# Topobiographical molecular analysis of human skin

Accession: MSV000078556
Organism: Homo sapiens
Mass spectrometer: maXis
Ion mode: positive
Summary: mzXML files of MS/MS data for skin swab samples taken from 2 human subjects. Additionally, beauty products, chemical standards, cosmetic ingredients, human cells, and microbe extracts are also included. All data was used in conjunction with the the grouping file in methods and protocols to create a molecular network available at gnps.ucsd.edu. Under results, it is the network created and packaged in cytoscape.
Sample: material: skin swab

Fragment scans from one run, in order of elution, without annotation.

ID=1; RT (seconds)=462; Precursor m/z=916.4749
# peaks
[789.987,100%]
[677.974,93%]
[916.463,84%]
[565.961,64%]
[177.091,58%]
[453.950,50%]
[321.927,40%]
[377.202,35%]
[543.966,32%]
[319.937,28%]
[342.914,26%]
[441.224,25%]
[123.043,24%]
[339.942,24%]
[655.973,24%]
[105.033,23%]
[265.941,22%]
[378.206,22%]
[175.986,21%]
[577.311,21%]
[183.103,19%]
[413.927,19%]
[451.944,19%]
[563.967,19%]
[341.935,19%]
[411.312,18%]
[454.930,18%]
[451.291,18%]
//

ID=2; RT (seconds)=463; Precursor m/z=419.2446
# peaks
[405.354,100%]
[339.286,68%]
[195.123,40%]
[340.290,21%]
[417.338,17%]
[133.086,15%]
[377.320,14%]
[211.246,13%]
[417.245,13%]
[177.112,13%]
[143.068,13%]
[416.238,11%]
[399.321,10%]
[141.111,9%]
[217.081,9%]
[400.361,9%]
[149.098,8%]
[371.272,8%]
[117.072,8%]
[115.075,8%]
[141.158,8%]
[358.191,8%]
[99.037,7%]
[107.073,7%]
[139.150,7%]
[381.297,7%]
[144.074,7%]
[163.154,7%]
//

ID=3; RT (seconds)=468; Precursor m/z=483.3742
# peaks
[483.376,100%]
[481.362,84%]
[227.126,9%]
[480.342,9%]
[107.057,8%]
[189.092,7%]
[419.445,7%]
[481.434,7%]
[125.096,6%]
[78.009,6%]
[123.111,6%]
[171.098,6%]
[285.218,6%]
[290.216,6%]
[227.099,6%]
[238.152,6%]
[239.144,6%]
[241.215,6%]
[226.217,6%]
[310.273,6%]
[423.180,6%]
[433.372,6%]
[437.247,6%]
[95.090,5%]
[112.085,5%]
[153.126,5%]
[189.112,5%]
[225.107,5%]
//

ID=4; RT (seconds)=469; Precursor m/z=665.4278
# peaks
[665.426,100%]
[663.475,14%]
[337.101,8%]
[349.275,6%]
[298.750,6%]
[663.443,6%]
[266.164,5%]
[369.160,5%]
[455.336,5%]
[458.292,5%]
[113.056,5%]
[662.490,5%]
[359.230,5%]
[498.393,5%]
[191.179,5%]
[403.761,5%]
[583.414,5%]
[662.364,5%]
[109.097,4%]
[143.094,4%]
[185.119,4%]
[193.172,4%]
[249.192,4%]
[304.226,4%]
[339.198,4%]
[366.145,4%]
[416.236,4%]
[153.133,4%]
//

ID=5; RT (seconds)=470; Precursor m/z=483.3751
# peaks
[483.369,100%]
[481.367,46%]
[171.102,12%]
[227.127,6%]
[195.121,5%]
[239.150,5%]
[189.113,5%]
[141.113,4%]
[125.098,4%]
[405.353,4%]
[435.361,4%]
[95.084,4%]
[445.361,3%]
[480.334,3%]
[436.373,3%]
[480.386,3%]
[112.089,2%]
[169.198,2%]
[241.216,2%]
[480.119,2%]
[113.132,2%]
[332.147,2%]
[339.290,2%]
[95.047,2%]
[121.101,2%]
[190.119,2%]
[280.250,2%]
[157.103,2%]
//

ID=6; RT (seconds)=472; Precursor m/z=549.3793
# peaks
[549.375,100%]
[547.359,21%]
[517.356,13%]
[109.064,10%]
[546.323,10%]
[209.182,9%]
[374.221,9%]
[471.370,9%]
[537.503,9%]
[193.122,9%]
[298.280,9%]
[321.739,9%]
[121.038,8%]
[147.082,8%]
[209.122,8%]
[213.167,8%]
[229.918,8%]
[275.272,8%]
[295.925,8%]
[546.388,8%]
[255.226,8%]
[259.120,8%]
[307.178,8%]
[319.930,8%]
[412.369,8%]
[495.379,8%]
[528.981,8%]
[538.984,8%]
//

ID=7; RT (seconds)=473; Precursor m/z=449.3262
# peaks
[449.325,100%]
[363.202,11%]
[447.317,10%]
[207.100,10%]
[447.347,10%]
[406.195,9%]
[127.079,8%]
[288.968,8%]
[345.201,8%]
[181.077,7%]
[186.985,7%]
[177.128,7%]
[298.304,7%]
[307.192,7%]
[338.106,7%]
[368.221,7%]
[121.042,7%]
[178.090,7%]
[305.695,7%]
[346.187,7%]
[351.218,7%]
[432.373,7%]
[126.983,6%]
[128.961,6%]
[175.149,6%]
[201.165,6%]
[284.258,6%]
[309.276,6%]
//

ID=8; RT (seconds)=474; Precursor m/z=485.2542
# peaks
[485.251,100%]
[483.375,9%]
[482.368,9%]
[142.937,7%]
[451.322,3%]
[131.093,3%]
[209.112,3%]
[95.086,3%]
[105.030,3%]
[385.119,3%]
[207.214,2%]
[327.226,2%]
[444.269,2%]
[160.118,2%]
[277.205,2%]
[483.295,2%]
[297.960,2%]
[307.258,2%]
[366.300,2%]
[381.285,2%]
[302.214,2%]
[317.240,2%]
[351.691,2%]
[449.409,2%]
[125.103,2%]
[160.957,2%]
[301.214,2%]
[317.204,2%]
//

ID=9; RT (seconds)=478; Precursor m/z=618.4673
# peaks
[618.461,100%]
[616.762,11%]
[365.237,10%]
[215.121,9%]
[600.525,9%]
[126.032,9%]
[616.418,9%]
[360.203,8%]
[613.158,8%]
[497.385,7%]
[111.121,7%]
[210.118,7%]
[367.249,7%]
[119.088,7%]
[197.169,7%]
[98.982,6%]
[318.182,6%]
[380.273,6%]
[235.213,6%]
[257.127,6%]
[582.468,6%]
[597.474,6%]
[125.127,6%]
[221.193,6%]
[230.945,6%]
[251.164,6%]
[273.247,6%]
[291.190,6%]
//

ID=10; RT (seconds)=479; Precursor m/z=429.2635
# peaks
[429.259,100%]
[309.279,11%]
[427.345,6%]
[145.103,6%]
[156.981,6%]
[293.699,6%]
[426.375,6%]
[160.121,5%]
[151.115,5%]
[177.168,5%]
[281.289,5%]
[105.066,5%]
[124.903,5%]
[160.990,5%]
[107.879,5%]
[121.068,5%]
[107.081,4%]
[205.204,4%]
[427.297,4%]
[183.117,4%]
[229.198,4%]
[287.243,4%]
[355.292,4%]
[365.255,4%]
[95.086,4%]
[158.107,4%]
[163.134,4%]
[217.154,4%]
//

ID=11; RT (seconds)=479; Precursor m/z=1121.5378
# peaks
[1121.530,100%]
[177.095,18%]
[1116.550,18%]
[178.091,17%]
[1116.722,17%]
[545.246,15%]
[599.274,15%]
[345.131,14%]
[427.379,14%]
[999.479,14%]
[378.192,14%]
[195.106,13%]
[479.371,13%]
[545.313,13%]
[677.397,13%]
[1119.579,13%]
[111.046,13%]
[288.198,13%]
[955.441,13%]
[1117.586,13%]
[271.086,12%]
[427.342,12%]
[475.577,12%]
[634.422,12%]
[105.036,12%]
[529.304,12%]
[101.060,11%]
[243.115,11%]
//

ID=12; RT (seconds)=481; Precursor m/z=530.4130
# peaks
[530.409,100%]
[527.336,8%]
[527.463,7%]
[161.005,6%]
[425.328,6%]
[166.157,5%]
[240.176,5%]
[510.451,5%]
[513.956,5%]
[199.766,5%]
[382.214,5%]
[396.249,5%]
[498.406,5%]
[511.417,5%]
[259.203,4%]
[431.351,4%]
[155.088,4%]
[245.141,4%]
[258.190,4%]
[432.276,4%]
[449.327,4%]
[495.401,4%]
[135.092,4%]
[210.124,4%]
[227.124,4%]
[307.268,4%]
[308.241,4%]
[422.358,4%]
//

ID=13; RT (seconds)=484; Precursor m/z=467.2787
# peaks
[467.276,100%]
[465.362,12%]
[178.096,7%]
[421.341,6%]
[384.386,6%]
[193.081,6%]
[227.126,6%]
[105.032,5%]
[168.994,5%]
[453.330,5%]
[149.071,5%]
[165.094,5%]
[178.162,5%]
[211.137,5%]
[395.296,5%]
[436.782,5%]
[147.114,5%]
[186.977,5%]
[193.117,5%]
[299.204,5%]
[379.327,5%]
[185.119,5%]
[187.156,5%]
[219.142,5%]
[259.127,5%]
[431.339,5%]
[464.351,4%]
//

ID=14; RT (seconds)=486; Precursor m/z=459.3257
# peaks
[459.320,100%]
[427.355,16%]
[361.211,12%]
[456.376,12%]
[423.357,11%]
[421.341,11%]
[439.356,10%]
[166.104,10%]
[208.191,9%]
[424.358,9%]
[159.121,9%]
[320.243,9%]
[177.094,8%]
[195.119,8%]
[203.145,8%]
[217.164,8%]
[329.186,8%]
[107.049,8%]
[257.149,8%]
[287.233,8%]
[443.339,8%]
[457.349,8%]
[109.065,8%]
[201.162,8%]
[205.154,8%]
[235.204,8%]
[261.974,8%]
[272.242,8%]
//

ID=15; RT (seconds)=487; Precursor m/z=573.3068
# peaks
[573.305,100%]
[142.938,10%]
[469.346,8%]
[494.443,8%]
[454.357,4%]
[405.292,4%]
[537.407,4%]
[107.049,4%]
[553.514,4%]
[221.073,3%]
[265.098,3%]
[295.228,3%]
[310.283,3%]
[367.306,3%]
[509.988,3%]
[339.105,3%]
[340.226,3%]
[361.262,3%]
[406.307,3%]
[470.359,3%]
[539.505,3%]
[151.038,3%]
[192.090,3%]
[268.241,3%]
[277.221,3%]
[281.244,3%]
[291.196,3%]
[146.074,3%]
//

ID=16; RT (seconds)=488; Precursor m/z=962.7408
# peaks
[962.732,100%]
[573.299,20%]
[471.370,13%]
[575.302,13%]
[173.152,12%]
[574.299,10%]
[946.737,10%]
[441.372,9%]
[481.363,9%]
[115.114,8%]
[505.340,8%]
[522.398,8%]
[215.175,8%]
[463.372,8%]
[283.264,7%]
[125.125,7%]
[431.309,7%]
[588.366,7%]
[235.127,7%]
[363.281,7%]
[521.394,7%]
[623.342,7%]
[277.010,7%]
[289.232,7%]
[291.210,7%]
[361.242,7%]
[371.238,7%]
[401.332,7%]
//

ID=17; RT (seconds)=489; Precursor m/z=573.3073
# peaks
[573.303,100%]
[142.938,9%]
[469.355,4%]
[151.036,3%]
[494.435,3%]
[133.022,3%]
[195.061,2%]
[453.355,2%]
[425.328,2%]
[212.970,2%]
[450.313,2%]
[538.020,2%]
[193.009,2%]
[257.031,2%]
[239.084,2%]
[95.084,2%]
[207.140,2%]
[265.237,2%]
[275.015,2%]
[295.200,2%]
[485.248,2%]
[570.400,2%]
[119.007,2%]
[381.343,2%]
[141.033,1%]
[269.128,1%]
[282.087,1%]
[409.328,1%]
//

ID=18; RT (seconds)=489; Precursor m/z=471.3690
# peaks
[471.363,100%]
[453.348,18%]
[469.357,13%]
[283.250,10%]
[462.418,10%]
[201.064,10%]
[107.088,9%]
[200.134,9%]
[117.072,9%]
[144.083,9%]
[197.144,9%]
[379.149,9%]
[469.823,9%]
[175.141,8%]
[191.184,8%]
[207.137,8%]
[217.095,8%]
[177.083,8%]
[189.054,8%]
[205.187,8%]
[229.150,8%]
[233.174,8%]
[235.167,8%]
[433.295,8%]
[469.487,8%]
[436.366,8%]
[252.130,7%]
[287.189,7%]
//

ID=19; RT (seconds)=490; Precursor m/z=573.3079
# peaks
[573.304,100%]
[469.355,8%]
[494.444,7%]
[142.935,7%]
[295.153,6%]
[537.394,6%]
[571.419,6%]
[138.022,5%]
[204.194,5%]
[405.322,5%]
[571.293,5%]
[122.105,5%]
[405.161,5%]
[555.300,5%]
[239.166,5%]
[265.105,5%]
[235.130,4%]
[237.089,4%]
[365.130,4%]
[377.277,4%]
[482.196,4%]
[105.032,4%]
[251.174,4%]
[276.964,4%]
[299.259,4%]
[91.079,4%]
[382.303,4%]
[493.368,4%]
//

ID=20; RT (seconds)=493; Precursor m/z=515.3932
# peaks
[515.395,100%]
[513.349,46%]
[297.221,17%]
[397.270,16%]
[123.040,15%]
[298.222,14%]
[285.176,14%]
[479.373,13%]
[481.388,13%]
[483.371,13%]
[273.174,12%]
[311.259,12%]
[472.376,12%]
[210.150,11%]
[497.396,11%]
[176.135,10%]
[478.381,10%]
[221.113,10%]
[281.253,10%]
[344.262,10%]
[353.311,10%]
[189.092,9%]
[217.120,9%]
[309.160,9%]
[179.143,9%]
[257.242,9%]
[342.313,9%]
[468.066,9%]
//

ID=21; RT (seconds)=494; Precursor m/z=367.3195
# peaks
[365.135,100%]
[367.318,77%]
[365.308,4%]
[341.232,4%]
[285.275,4%]
[243.100,3%]
[126.099,3%]
[78.026,3%]
[151.104,3%]
[179.177,3%]
[235.203,3%]
[244.099,2%]
[209.162,2%]
[250.254,2%]
[153.128,2%]
[237.220,2%]
[249.249,2%]
[267.262,2%]
[165.164,2%]
[171.993,2%]
[189.163,2%]
[215.181,2%]
[251.022,2%]
[329.240,2%]
[207.204,2%]
//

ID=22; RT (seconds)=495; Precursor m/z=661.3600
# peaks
[661.356,100%]
[541.404,11%]
[542.410,4%]
[142.938,3%]
[239.085,3%]
[265.102,2%]
[195.060,2%]
[659.440,2%]
[558.407,2%]
[287.145,2%]
[221.075,1%]
[243.121,1%]
[557.402,1%]
[581.400,1%]
[543.412,1%]
[151.027,1%]
[269.250,1%]
[281.244,1%]
[369.229,1%]
[283.111,1%]
[237.071,1%]
[338.191,1%]
[405.291,1%]
[537.374,1%]
[141.111,1%]
[581.455,1%]
[362.198,1%]
[659.398,1%]
//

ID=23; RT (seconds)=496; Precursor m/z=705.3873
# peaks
[705.382,100%]
[585.429,34%]
[365.134,30%]
[586.434,9%]
[406.303,6%]
[604.447,6%]
[195.063,5%]
[287.149,4%]
[366.140,4%]
[278.256,4%]
[625.430,4%]
[309.132,4%]
[605.447,4%]
[703.439,4%]
[239.089,3%]
[359.207,3%]
[367.148,3%]
[269.251,3%]
[601.929,3%]
[606.475,3%]
[265.105,3%]
[447.279,3%]
[121.105,3%]
[151.024,3%]
[270.243,3%]
[391.235,3%]
[421.288,3%]
[230.084,3%]
//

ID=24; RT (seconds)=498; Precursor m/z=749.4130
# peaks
[749.408,100%]
[629.458,35%]
[630.466,12%]
[648.467,6%]
[269.246,5%]
[631.464,5%]
[347.276,4%]
[449.321,4%]
[585.432,4%]
[239.081,3%]
[747.534,3%]
[283.112,3%]
[538.439,3%]
[231.194,3%]
[405.291,3%]
[669.453,3%]
[270.239,3%]
[433.108,3%]
[650.488,3%]
[269.718,2%]
[271.262,2%]
[336.773,2%]
[109.107,2%]
[115.109,2%]
[214.157,2%]
[265.102,2%]
[649.468,2%]
[733.528,2%]
//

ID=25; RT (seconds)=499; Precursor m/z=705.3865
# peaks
[705.383,100%]
[585.434,25%]
[586.434,12%]
[365.135,8%]
[587.437,6%]
[239.084,5%]
[625.492,3%]
[309.130,3%]
[603.452,3%]
[283.114,3%]
[601.425,3%]
[405.294,3%]
[269.248,2%]
[287.146,2%]
[605.436,2%]
[626.494,2%]
[365.304,2%]
[702.590,2%]
[606.458,2%]
[265.100,2%]
[361.262,2%]
[541.410,2%]
[625.427,2%]
[299.737,2%]
[604.449,2%]
[327.165,2%]
[141.092,1%]
[327.129,1%]
//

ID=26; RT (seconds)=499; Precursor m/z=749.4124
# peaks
[749.408,100%]
[629.459,23%]
[630.455,12%]
[648.477,10%]
[631.472,6%]
[239.084,4%]
[173.154,4%]
[231.195,3%]
[299.245,3%]
[309.133,3%]
[645.449,3%]
[361.274,3%]
[269.710,3%]
[650.495,3%]
[647.468,3%]
[269.243,3%]
[287.146,3%]
[746.587,2%]
[747.640,2%]
[283.099,2%]
[265.106,2%]
[539.173,2%]
[289.238,2%]
[357.277,2%]
[365.131,2%]
[298.736,2%]
[405.283,2%]
[743.539,2%]
//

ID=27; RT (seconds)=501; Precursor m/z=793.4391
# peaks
[793.435,100%]
[673.487,43%]
[693.500,31%]
[692.501,24%]
[674.483,18%]
[269.251,11%]
[790.497,10%]
[111.083,10%]
[309.119,9%]
[366.135,8%]
[691.504,8%]
[231.132,8%]
[243.112,7%]
[449.346,7%]
[479.329,6%]
[791.582,6%]
[239.169,6%]
[338.113,6%]
[380.238,6%]
[178.085,6%]
[313.164,6%]
[213.161,6%]
[482.327,6%]
[633.996,6%]
[710.981,6%]
[229.141,5%]
[241.215,5%]
[304.726,5%]
//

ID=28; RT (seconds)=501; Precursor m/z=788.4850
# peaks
[691.495,100%]
[692.498,40%]
[693.497,17%]
[673.469,7%]
[694.490,6%]
[691.384,6%]
[367.201,5%]
[419.295,5%]
[687.534,5%]
[686.519,4%]
[443.272,4%]
[269.170,4%]
[295.251,4%]
[219.145,3%]
[619.441,3%]
[331.188,3%]
[137.084,3%]
[183.117,3%]
[366.137,3%]
[458.799,3%]
[462.880,3%]
[555.337,3%]
[707.518,3%]
[185.127,3%]
[191.160,3%]
[281.246,3%]
[309.279,3%]
[330.309,3%]
//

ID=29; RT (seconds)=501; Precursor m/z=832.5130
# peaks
[735.521,100%]
[736.523,50%]
[737.525,14%]
[491.378,10%]
[717.504,8%]
[732.568,8%]
[309.269,7%]
[738.533,7%]
[830.505,7%]
[731.560,6%]
[95.053,5%]
[207.065,5%]
[265.176,5%]
[267.203,5%]
[208.160,5%]
[233.158,5%]
[487.370,5%]
[829.508,5%]
[133.086,5%]
[269.732,5%]
[431.314,5%]
[465.347,5%]
[610.870,5%]
[339.175,4%]
[437.663,4%]
[551.286,4%]
[698.445,4%]
[718.530,4%]
//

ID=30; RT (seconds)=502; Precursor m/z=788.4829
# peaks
[691.500,100%]
[692.495,23%]
[407.366,11%]
[673.476,10%]
[445.329,8%]
[435.333,8%]
[740.389,8%]
[185.138,7%]
[350.305,7%]
[370.771,7%]
[255.220,7%]
[285.272,7%]
[341.269,7%]
[475.334,7%]
[488.754,7%]
[534.373,7%]
[733.561,7%]
[111.123,6%]
[123.123,6%]
[211.131,6%]
[269.167,6%]
[339.288,6%]
[472.335,6%]
[489.238,6%]
[753.604,6%]
[131.077,6%]
[249.114,6%]
[323.171,6%]
//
